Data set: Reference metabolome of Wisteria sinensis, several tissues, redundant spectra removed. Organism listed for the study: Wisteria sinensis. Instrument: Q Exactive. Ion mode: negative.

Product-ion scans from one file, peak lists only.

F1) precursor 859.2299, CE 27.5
ProductMz,Int. [%]
315.072,100.00
152.010,80.91
108.020,77.98
339.072,48.51
153.018,43.90
177.018,31.69
109.028,31.59
383.062,24.60
401.072,17.60
135.008,13.10
71.012,8.10
316.075,5.30
85.028,5.20
113.023,4.70
96.968,4.60
149.023,4.60
101.023,4.50
95.013,3.50

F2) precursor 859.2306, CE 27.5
ProductMz,Int. [%]
152.011,100.00
108.021,72.41
491.119,56.79
175.039,41.89
859.228,40.70
160.016,37.99
153.018,32.91
134.036,31.01
193.050,21.20
161.024,20.40
653.172,20.40
109.028,17.00
135.008,11.20
505.135,10.60
190.027,10.40
205.050,8.30
132.021,8.10
133.029,6.80

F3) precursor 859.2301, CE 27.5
ProductMz,Int. [%]
153.018,100.00
109.028,61.52
315.072,20.80
135.008,11.60
383.061,7.00
149.023,5.40
65.038,5.30
71.012,3.90
190.026,3.30
205.050,3.20

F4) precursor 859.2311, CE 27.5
ProductMz,Int. [%]
315.072,100.00
152.011,80.91
108.021,72.71
339.072,47.41
153.018,45.29
177.019,33.59
109.029,29.91
383.062,23.50
401.073,17.70
135.008,12.20
71.013,7.90
85.028,6.10
316.076,5.00
96.968,4.50
113.023,4.20
149.024,4.10
101.023,4.00
95.013,3.80

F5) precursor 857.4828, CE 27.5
ProductMz,Int. [%]
199.133,100.00
277.217,43.80
397.134,32.20
116.927,25.10
293.212,16.50
71.013,15.10
89.023,13.70
181.123,12.10
101.023,11.80
309.207,11.70
415.146,11.30
857.475,8.30
96.959,7.80
113.023,6.80
379.124,6.10
235.082,5.80
253.092,5.80
291.196,5.30

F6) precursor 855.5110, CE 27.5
ProductMz,Int. [%]
327.217,100.00
309.207,96.58
253.093,37.99
291.196,33.11
171.102,32.69
197.118,29.71
211.133,18.60
235.082,10.00
85.028,9.90
71.012,8.90
229.144,8.80
101.023,7.50
563.307,6.60
310.210,6.30
111.081,6.20
545.297,6.20
328.220,6.10
97.028,5.90

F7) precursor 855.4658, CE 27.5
ProductMz,Int. [%]
96.959,100.00
289.181,38.99
293.213,33.11
307.192,31.81
277.217,30.81
855.472,30.20
98.955,26.81
281.032,12.60
579.356,12.10
217.887,11.20
522.267,10.30

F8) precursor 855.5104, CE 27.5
ProductMz,Int. [%]
291.197,100.00
327.217,61.91
171.102,19.10
253.093,16.20
209.118,9.60
111.080,8.40
235.082,8.10
71.013,7.80
195.139,7.30
211.133,7.10
292.200,6.80
85.028,6.50
309.208,6.50
229.144,6.20
293.212,6.00
101.023,5.70
328.220,5.70
96.959,4.40

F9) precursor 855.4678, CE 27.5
ProductMz,Int. [%]
197.118,100.00
277.217,63.28
397.134,45.41
71.012,16.80
89.023,14.40
101.023,11.70
235.082,8.70
415.145,8.40
379.123,7.70
125.023,7.10
113.023,6.60
291.196,6.20
73.028,5.90
198.121,4.90
278.220,4.80
85.028,4.70
169.122,4.30
305.089,4.20

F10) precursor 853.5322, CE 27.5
ProductMz,Int. [%]
341.233,100.00
293.212,85.30
253.092,33.30
171.102,28.81
291.196,15.91
309.207,15.10
225.149,13.60
197.118,10.60
307.192,9.60
193.123,8.90
195.138,8.40
289.181,8.00
617.441,8.00
71.013,7.70
275.201,7.70
101.023,7.50
342.237,7.50
97.065,7.10

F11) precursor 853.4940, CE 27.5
ProductMz,Int. [%]
291.197,100.00
289.181,37.99
307.191,24.90
71.012,18.20
253.093,16.39
277.217,15.30
111.080,15.20
209.118,14.40
245.191,14.20
101.023,11.10
195.102,10.50
116.928,10.40
195.138,10.20
125.096,8.80
185.117,8.70
309.207,8.20
171.102,8.00
96.959,7.80

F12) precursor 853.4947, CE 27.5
ProductMz,Int. [%]
309.207,100.00
289.181,98.68
293.212,91.89
96.959,87.79
291.196,86.82
341.233,79.88
197.118,75.00
307.191,74.90
253.093,66.21
209.118,38.11
245.190,27.20
171.102,21.40
71.012,21.00
101.023,20.40
185.117,18.51
97.028,17.40
125.096,17.20
97.065,15.50

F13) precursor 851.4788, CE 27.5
ProductMz,Int. [%]
309.207,100.00
291.197,91.21
293.212,46.51
323.187,40.31
253.092,39.21
305.176,34.50
213.113,33.20
59.013,28.39
155.107,26.39
71.012,23.10
171.102,22.71
289.181,21.90
125.096,20.50
97.028,18.60
183.102,17.40
199.097,15.30
101.023,15.00
287.165,14.79

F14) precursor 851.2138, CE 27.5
ProductMz,Int. [%]
289.119,100.00
333.109,73.00
269.045,36.60
138.055,20.30
122.060,13.70
106.065,10.90
132.044,6.90
290.122,6.20
334.112,5.20
120.044,5.00
191.055,3.70
94.065,3.40

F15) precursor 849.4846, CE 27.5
ProductMz,Int. [%]
849.485,100.00
255.233,54.88
169.122,43.99
59.012,16.80
71.012,15.70
89.023,13.00
101.023,12.10
151.112,11.50
256.236,5.70
213.112,5.60
97.065,4.70
85.028,4.50
113.023,3.80
119.034,3.80
289.181,3.40
221.066,3.30
397.136,3.30
73.028,2.40

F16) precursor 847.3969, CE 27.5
ProductMz,Int. [%]
847.396,100.00
183.138,45.61
165.128,30.49
71.013,30.00
113.023,28.91
85.028,25.49
267.072,21.90
59.013,18.51
75.007,18.51
99.008,12.50
87.007,10.50
249.062,9.50
227.129,9.00
72.992,8.00
89.023,8.00
415.196,7.80
209.118,6.80
95.013,6.70

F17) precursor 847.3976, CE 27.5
ProductMz,Int. [%]
847.397,100.00
183.138,45.61
71.013,34.20
165.128,32.50
113.023,29.20
85.028,28.39
59.013,20.00
75.007,19.80
267.072,19.49
99.008,13.60
87.008,12.10
249.061,9.40
175.024,8.80
415.198,8.80
227.129,7.80
89.023,7.60
72.992,7.30
95.013,7.30

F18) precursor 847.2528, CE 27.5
ProductMz,Int. [%]
141.041,100.00
303.094,47.00
371.084,23.30
99.019,13.20
140.033,10.70
149.023,9.10
223.061,8.00
190.026,7.70
164.047,6.70
205.050,6.40
475.160,6.40
208.022,3.10

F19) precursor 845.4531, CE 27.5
ProductMz,Int. [%]
209.118,100.00
289.181,25.71
307.192,18.40
61.987,12.81
88.987,11.10
227.129,10.90
253.093,9.30
71.013,6.80
171.102,6.40
59.012,5.80
210.121,5.20
211.133,5.00
89.023,4.90
101.023,4.40
163.112,4.30
75.007,4.20
83.049,4.10
207.102,4.10

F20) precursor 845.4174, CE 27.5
ProductMz,Int. [%]
785.396,100.00
405.264,26.20
59.012,23.50
71.012,22.30
786.399,18.20
89.023,17.70
101.023,12.50
387.254,11.90
293.212,8.70
397.134,8.50
369.243,7.70
171.102,7.30
88.987,7.00
113.023,6.80
87.007,6.40
325.254,6.40
85.028,6.30
125.023,5.30

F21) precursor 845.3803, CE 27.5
ProductMz,Int. [%]
845.380,100.00
331.067,56.69
183.138,51.61
71.012,41.09
165.127,38.40
85.028,34.69
113.023,34.69
168.006,33.40
125.023,32.40
59.012,27.29
267.072,24.80
75.007,23.80
149.995,16.00
399.057,15.80
87.007,12.40
99.008,12.20
95.013,9.90
89.023,9.50

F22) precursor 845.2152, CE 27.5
ProductMz,Int. [%]
331.067,100.00
168.006,55.08
125.023,53.71
149.995,28.49
399.056,24.60
71.012,17.10
124.016,15.50
59.013,15.30
183.138,10.50
85.028,10.00
134.036,9.80
313.057,9.50
845.215,9.00
153.018,8.80
113.023,8.30
149.024,7.70
137.023,7.60
205.050,7.40

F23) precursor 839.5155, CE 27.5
ProductMz,Int. [%]
293.212,100.00
327.217,78.61
253.092,33.01
211.133,16.10
171.102,13.79
229.144,10.50
195.138,7.90
309.207,7.60
235.082,7.30
59.012,6.30
294.216,6.20
328.221,6.10
71.012,6.00
101.023,5.70
275.201,5.60
85.028,5.50
223.133,5.40
563.307,5.20

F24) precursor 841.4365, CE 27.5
ProductMz,Int. [%]
209.118,100.00
327.218,56.59
59.012,30.40
841.442,30.20
96.959,27.29
71.013,25.39
253.093,21.11
227.128,20.61
171.102,17.70
235.082,17.70
149.023,15.30
211.133,14.60
445.208,13.70
175.039,13.60
190.027,11.70
113.023,11.60
61.987,11.40
89.023,10.60

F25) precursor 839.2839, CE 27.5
ProductMz,Int. [%]
141.041,100.00
303.094,55.08
371.084,25.71
99.019,12.50
59.012,11.00
140.033,10.30
149.023,10.00
223.060,10.00
205.050,8.40
190.027,7.90
467.193,7.90
71.012,7.60
96.959,7.60
164.047,6.70
101.023,4.30
113.023,4.20
85.028,4.10
193.049,3.50

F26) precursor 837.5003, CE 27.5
ProductMz,Int. [%]
291.197,100.00
96.959,53.61
309.207,52.00
201.113,39.99
197.118,21.70
253.093,18.70
293.212,14.10
59.013,13.70
111.080,11.20
289.181,11.00
71.013,10.70
255.233,10.40
397.136,10.10
195.139,10.00
89.023,9.30
101.023,9.10
307.191,9.10
310.210,6.00

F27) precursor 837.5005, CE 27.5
ProductMz,Int. [%]
291.197,100.00
309.207,38.21
197.118,35.50
293.212,27.29
253.093,21.40
289.181,13.70
111.080,12.70
96.959,11.00
307.192,9.30
59.013,8.70
292.200,8.60
195.138,7.90
71.013,7.20
209.118,6.90
101.023,6.10
211.133,5.00
89.023,3.90
310.209,3.90

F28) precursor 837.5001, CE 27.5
ProductMz,Int. [%]
291.196,100.00
111.080,12.60
293.212,11.20
195.138,9.30
59.012,8.80
253.093,8.80
292.199,6.90
289.181,6.60
71.013,6.30
307.191,5.90
277.217,5.30
101.023,4.40
247.206,3.60
177.127,3.50
167.107,3.40
275.202,3.40
179.107,3.20

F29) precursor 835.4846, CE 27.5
ProductMz,Int. [%]
293.212,100.00
323.186,25.29
213.113,24.69
305.176,21.50
253.092,21.40
155.107,18.60
291.197,11.50
125.096,11.10
71.012,10.60
183.102,10.60
419.191,10.40
195.138,10.00
199.097,9.70
59.012,8.90
61.987,8.70
223.134,7.80
287.165,7.60
153.091,7.40

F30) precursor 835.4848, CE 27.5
ProductMz,Int. [%]
197.118,100.00
309.207,95.51
289.181,84.72
307.191,74.41
253.092,37.50
291.196,34.11
209.118,21.40
111.080,19.70
211.133,17.50
245.190,17.40
293.212,15.60
71.012,15.30
59.012,14.40
101.023,9.80
263.201,9.40
169.122,9.20
191.143,8.50
310.210,7.90

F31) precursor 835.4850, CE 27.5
ProductMz,Int. [%]
309.207,100.00
197.118,94.68
307.191,84.42
289.181,77.78
253.092,37.11
291.197,32.79
209.118,25.81
111.080,19.60
245.191,18.40
211.133,17.00
71.013,14.00
263.201,13.60
59.013,12.60
101.023,10.90
89.023,9.20
191.143,8.60
97.065,8.30
169.123,8.10

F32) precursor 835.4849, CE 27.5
ProductMz,Int. [%]
289.181,100.00
309.207,50.10
197.118,28.39
291.196,20.70
253.093,16.30
61.987,7.70
109.065,6.90
290.185,6.80
111.080,6.30
71.013,6.20
307.191,5.40
59.013,5.20
211.133,5.20
101.023,4.20
235.082,4.00
245.190,4.00
310.211,3.30
525.272,3.20

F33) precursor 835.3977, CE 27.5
ProductMz,Int. [%]
209.118,100.00
397.135,18.10
227.128,15.80
71.013,9.30
59.013,9.10
89.023,7.20
101.023,7.10
210.121,5.80
415.146,5.30
83.049,4.70
113.023,4.00
125.023,3.80
163.112,3.70

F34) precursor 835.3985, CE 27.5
ProductMz,Int. [%]
209.118,100.00
397.135,19.10
227.128,16.10
71.013,10.40
59.013,8.80
89.023,6.90
101.023,6.70
83.049,5.70
415.146,5.60
210.121,5.00
163.112,4.40
113.023,3.90
125.024,3.30

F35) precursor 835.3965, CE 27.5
ProductMz,Int. [%]
71.013,100.00
211.134,57.18
209.118,45.09
61.987,37.40
227.128,34.69
59.013,28.91
397.135,27.81
225.113,25.90
207.102,23.71
89.023,20.00
101.023,18.99
199.133,14.90
171.102,12.40
113.023,11.80
201.113,11.70
835.395,11.40
817.386,10.50
415.146,9.00

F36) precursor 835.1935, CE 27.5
ProductMz,Int. [%]
327.051,100.00
447.093,86.91
357.061,27.29
137.023,26.71
299.056,17.80
297.040,15.70
93.033,13.20
448.096,11.90
133.028,11.20
328.055,9.90
284.033,9.40
285.040,9.20
298.047,8.20
387.093,7.90
249.062,6.40
163.039,3.60
175.039,3.60
311.057,3.30

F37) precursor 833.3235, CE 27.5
ProductMz,Int. [%]
389.160,100.00
153.018,43.90
190.063,26.20
205.086,25.90
629.260,24.80
599.249,24.30
175.039,22.00
191.070,18.99
193.050,16.10
109.028,15.00
180.042,14.29
194.058,12.10
208.074,11.70
59.012,11.60
207.066,10.70
189.055,10.20
419.171,9.10
150.031,9.00

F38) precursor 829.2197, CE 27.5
ProductMz,Int. [%]
152.011,100.00
108.021,72.90
829.216,42.21
145.029,37.70
153.018,32.10
175.039,30.20
160.016,25.81
134.036,22.09
109.029,20.20
491.119,18.60
59.013,14.10
193.050,13.79
623.162,13.20
119.049,11.50
161.024,11.50
653.173,10.90
163.039,10.80
117.033,10.50

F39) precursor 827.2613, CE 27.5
ProductMz,Int. [%]
417.155,100.00
181.050,74.61
166.026,43.19
151.003,11.40
418.159,10.90
387.108,9.50
402.131,8.40
59.012,7.00
137.023,6.00
182.053,3.40
85.028,3.10
153.091,3.10

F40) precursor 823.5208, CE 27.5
ProductMz,Int. [%]
291.196,100.00
111.080,15.80
195.138,10.60
292.200,6.20
59.012,4.60
247.206,4.50
177.127,3.90
167.107,3.40
209.117,3.30
179.107,3.20

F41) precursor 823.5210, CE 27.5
ProductMz,Int. [%]
277.217,100.00
327.217,85.30
253.092,28.39
171.102,16.30
235.082,15.80
309.207,15.70
211.133,15.50
229.144,11.20
59.012,9.00
71.012,8.20
291.197,7.30
101.023,7.10
278.220,7.00
85.028,6.40
328.221,6.10
89.023,5.20
113.023,4.20
563.308,3.70

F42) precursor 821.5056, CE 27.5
ProductMz,Int. [%]
293.212,100.00
309.207,85.79
253.092,31.30
291.196,30.10
195.138,13.79
61.987,12.30
197.118,9.50
294.216,9.00
275.202,7.90
223.133,7.60
59.012,6.80
310.211,5.90
71.012,5.50
101.023,5.50
171.102,4.10
211.133,3.80
89.023,3.40
97.028,3.10

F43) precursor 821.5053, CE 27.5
ProductMz,Int. [%]
293.212,100.00
309.207,63.38
291.197,28.30
253.092,26.81
197.118,15.20
275.202,9.20
195.138,8.40
223.133,6.30
294.216,6.10
59.012,5.50
71.013,4.80
310.210,4.40
101.023,4.10
211.133,4.10
171.102,4.00
89.023,3.60
111.080,3.50
97.028,3.30

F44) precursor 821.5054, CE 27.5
ProductMz,Int. [%]
291.196,100.00
293.212,91.21
253.092,18.60
195.138,13.90
111.080,10.00
59.013,9.00
292.199,8.70
275.201,8.30
294.215,6.90
71.012,6.80
223.133,6.50
101.023,4.90
277.217,4.20
89.023,3.60

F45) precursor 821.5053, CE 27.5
ProductMz,Int. [%]
293.212,100.00
309.207,64.79
197.118,41.21
253.093,32.50
291.197,15.60
111.080,8.60
294.216,8.60
195.139,7.80
59.012,7.10
211.133,7.10
310.211,6.50
275.202,6.30
71.012,6.10
223.133,5.20
101.023,5.10
89.023,4.70
169.122,3.30
263.201,3.20

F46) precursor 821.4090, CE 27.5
ProductMz,Int. [%]
61.987,100.00
209.118,54.88
307.191,18.70
821.410,17.80
96.959,16.60
211.133,16.50
289.181,15.30
227.128,14.50
59.013,10.90
253.092,8.60
305.178,7.40
78.958,6.80
197.117,6.50
101.023,6.00
207.102,5.90
277.219,5.40
70.985,5.30
71.013,5.30

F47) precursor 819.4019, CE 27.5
ProductMz,Int. [%]
209.118,100.00
211.133,87.40
397.135,38.31
59.013,18.20
71.013,17.40
227.128,15.50
89.023,15.20
101.023,12.50
415.145,9.50
113.023,6.80
183.138,6.40
83.049,6.00
125.023,5.90
379.125,5.90
235.082,5.40
163.112,4.70
210.121,4.50
85.028,4.30

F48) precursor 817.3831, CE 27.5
ProductMz,Int. [%]
59.012,100.00
141.016,68.80
61.987,29.81
397.135,15.00
277.217,6.10
359.220,5.80
437.127,5.50
415.146,4.00
419.118,3.40
71.013,3.20

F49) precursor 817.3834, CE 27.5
ProductMz,Int. [%]
59.012,100.00
141.016,58.40
397.135,13.79
61.987,9.80
277.217,6.30
359.220,5.80
437.126,4.90
71.012,3.40

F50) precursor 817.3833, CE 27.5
ProductMz,Int. [%]
59.013,100.00
141.016,54.59
61.987,25.49
397.135,12.50
197.117,7.40
277.219,5.40
71.013,4.70
211.133,4.60
116.927,4.20
359.220,4.10
309.206,4.00
101.024,3.70
89.023,3.50

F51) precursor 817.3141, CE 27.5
ProductMz,Int. [%]
331.067,100.00
168.006,52.78
125.023,51.51
817.309,24.19
149.995,22.09
399.056,19.80
124.016,11.50
59.012,10.40
313.056,9.50
71.013,8.20
223.061,7.10
153.018,6.90
169.013,6.20
332.069,6.20
149.024,6.10
190.026,6.00
113.023,5.50
137.023,5.40

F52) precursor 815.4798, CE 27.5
ProductMz,Int. [%]
209.118,100.00
277.217,77.00
227.128,12.40
253.092,8.30
278.221,6.90
210.120,4.10
83.049,3.80
59.012,3.40
163.112,3.40
235.082,3.40
445.207,3.10

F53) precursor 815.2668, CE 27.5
ProductMz,Int. [%]
135.008,100.00
285.040,84.18
153.018,62.89
152.011,58.11
91.018,48.71
108.021,44.70
815.263,43.41
367.103,34.79
109.028,33.91
653.151,30.69
447.132,28.91
59.013,24.80
205.050,24.00
190.027,21.20
284.032,18.01
339.072,17.70
71.012,14.20
299.056,13.31

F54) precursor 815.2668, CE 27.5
ProductMz,Int. [%]
135.008,100.00
285.040,84.18
153.018,62.89
152.011,58.11
91.018,48.71
108.021,44.70
815.263,43.41
367.103,34.79
109.028,33.91
653.151,30.69
447.132,28.91
59.013,24.80
205.050,24.00
190.027,21.20
284.032,18.01
339.072,17.70
71.012,14.20
299.056,13.31

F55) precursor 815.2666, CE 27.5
ProductMz,Int. [%]
135.008,100.00
153.018,65.72
285.040,54.69
152.010,48.51
367.103,46.00
91.018,45.41
815.262,40.99
447.132,36.11
108.020,35.11
109.028,29.39
205.050,26.90
339.072,24.60
653.150,21.30
190.026,20.70
59.012,20.50
71.012,12.81
113.023,12.40
315.074,12.30

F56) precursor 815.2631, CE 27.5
ProductMz,Int. [%]
152.011,100.00
815.261,81.79
108.021,67.68
285.040,59.62
59.012,46.90
153.018,45.29
109.028,29.10
315.072,27.00
71.013,25.61
85.028,21.30
113.023,18.10
653.150,17.00
331.067,14.90
96.959,12.50
125.023,12.40
168.006,11.60
89.023,10.80
284.032,10.50

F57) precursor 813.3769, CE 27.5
ProductMz,Int. [%]
59.012,100.00
623.365,61.72
299.056,51.81
71.012,48.90
683.386,34.79
284.032,31.69
113.023,29.10
605.353,28.81
85.028,28.10
101.023,28.10
125.023,19.10
665.375,19.10
141.041,17.80
89.023,17.20
641.373,15.60
88.987,14.90
73.028,14.70
461.311,11.20

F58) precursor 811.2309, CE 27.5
ProductMz,Int. [%]
267.072,100.00
113.023,34.59
59.012,30.59
71.012,25.71
85.028,25.61
335.062,15.91
75.007,11.50
291.072,10.50
87.007,9.20
89.023,8.30
249.061,8.20
99.007,7.00
95.013,5.20
149.023,5.20
72.992,4.50
268.075,4.50
811.224,4.30
193.034,4.20

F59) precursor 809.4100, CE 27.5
ProductMz,Int. [%]
209.118,100.00
309.207,96.29
201.113,58.98
253.092,47.51
96.959,46.41
116.927,44.60
227.128,37.79
809.410,36.89
59.013,23.40
291.198,23.40
197.117,23.00
125.023,18.99
211.133,17.70
71.013,14.90
61.987,14.29
729.406,13.50
545.295,11.90
89.023,11.60

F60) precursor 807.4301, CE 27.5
ProductMz,Int. [%]
211.133,100.00
807.432,70.12
309.206,67.68
59.012,42.60
207.102,38.99
291.196,36.60
253.093,35.11
209.117,33.79
78.958,31.30
71.012,30.91
223.133,21.70
293.212,21.30
447.224,20.20
225.113,18.90
171.101,18.70
61.987,16.10
417.748,15.00
636.980,14.29

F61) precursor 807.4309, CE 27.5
ProductMz,Int. [%]
211.134,100.00
96.959,96.39
309.206,65.92
235.095,51.12
171.102,34.79
291.197,34.20
61.987,29.39
807.431,26.10
227.128,26.00
209.116,25.20
447.221,24.69
59.013,24.19
197.117,22.80
293.213,21.30
329.256,20.50
99.091,18.80
294.990,18.10
159.944,17.50

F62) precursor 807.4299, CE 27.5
ProductMz,Int. [%]
209.118,100.00
293.213,64.01
211.133,52.49
227.128,41.21
59.012,40.21
807.430,38.11
78.958,36.79
291.196,34.91
71.012,34.79
253.093,33.79
307.190,31.49
225.112,27.71
277.215,25.20
171.102,25.10
96.959,21.80
197.117,18.90
207.102,17.20
309.206,15.80

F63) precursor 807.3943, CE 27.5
ProductMz,Int. [%]
209.118,100.00
207.102,94.09
309.207,68.12
225.113,47.61
291.196,37.70
71.012,37.60
253.092,35.21
109.065,29.71
197.118,29.71
171.102,24.80
227.129,22.30
59.012,21.40
753.406,19.30
163.112,18.30
307.192,17.60
461.201,15.80
61.987,15.20
293.212,12.70

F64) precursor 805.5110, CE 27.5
ProductMz,Int. [%]
293.212,100.00
253.093,16.30
195.138,7.70
294.216,7.40
275.202,5.40
223.134,5.10

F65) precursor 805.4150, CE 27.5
ProductMz,Int. [%]
291.196,100.00
80.964,57.71
61.987,45.41
277.217,43.70
211.134,34.69
59.012,22.09
209.117,22.09
225.007,21.70
289.180,20.00
121.029,19.90
79.956,19.40
71.013,17.10
521.261,16.89
253.094,15.91
78.958,14.60
505.737,12.50
750.895,11.60
101.023,11.00

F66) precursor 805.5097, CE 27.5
ProductMz,Int. [%]
291.196,100.00
111.080,7.60
292.200,7.40
195.138,5.60
277.217,4.80

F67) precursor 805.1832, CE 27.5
ProductMz,Int. [%]
331.067,100.00
168.005,49.80
125.023,41.99
399.056,22.50
149.995,21.30
124.016,10.90
313.056,9.20
805.179,7.50
96.959,6.40
285.040,6.30
169.013,6.00
123.008,5.00
59.012,4.60
332.071,4.60
152.011,4.30
595.218,3.90
151.003,3.70
108.020,3.50

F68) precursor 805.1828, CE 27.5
ProductMz,Int. [%]
331.067,100.00
168.005,50.78
125.023,44.80
149.995,20.70
399.056,20.20
153.018,15.80
124.016,10.50
313.056,8.80
109.028,8.20
169.013,6.80
805.173,6.80
135.008,5.10
123.008,4.50
332.070,3.70
697.126,3.20
59.012,3.10

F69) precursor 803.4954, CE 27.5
ProductMz,Int. [%]
277.217,100.00
171.102,78.52
289.181,46.00
307.192,34.20
135.081,30.91
253.093,13.10
119.086,12.10
59.013,10.20
525.270,9.80
93.033,9.70
785.483,9.70
71.012,8.80
61.987,8.70
249.150,8.70
278.221,8.40
543.281,6.80
117.070,6.40
101.023,6.00

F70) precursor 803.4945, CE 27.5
ProductMz,Int. [%]
289.181,100.00
277.217,61.72
253.093,8.60
59.013,8.20
109.065,7.20
290.184,7.00
278.220,4.40
307.191,4.20
71.013,4.10
245.191,3.70
101.023,3.30

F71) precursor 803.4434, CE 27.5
ProductMz,Int. [%]
211.133,100.00
96.959,54.39
803.443,53.81
397.134,23.90
225.113,22.71
59.012,17.30
71.012,16.39
207.102,16.39
99.008,12.60
101.023,12.50
181.123,12.40
89.023,10.70
243.124,10.70
341.233,9.90
183.138,8.50
163.112,8.20
171.102,8.10
113.023,7.00

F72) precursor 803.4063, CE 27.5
ProductMz,Int. [%]
211.133,100.00
397.135,21.11
59.012,10.90
71.012,10.00
101.023,8.00
89.023,7.90
183.138,7.60
212.137,4.90
113.023,4.60
415.146,4.60
609.276,4.10
379.124,3.90
96.959,3.70
125.023,3.60

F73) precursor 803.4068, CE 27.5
ProductMz,Int. [%]
211.133,100.00
397.135,20.20
59.012,10.50
71.012,8.20
89.023,7.60
183.138,7.40
101.023,6.70
212.137,4.80
415.145,4.40
609.276,4.10
113.023,3.90
379.124,3.80
125.023,3.30

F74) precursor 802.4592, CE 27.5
ProductMz,Int. [%]
61.987,100.00
211.133,7.70
277.217,4.70
212.137,4.60
278.220,3.30
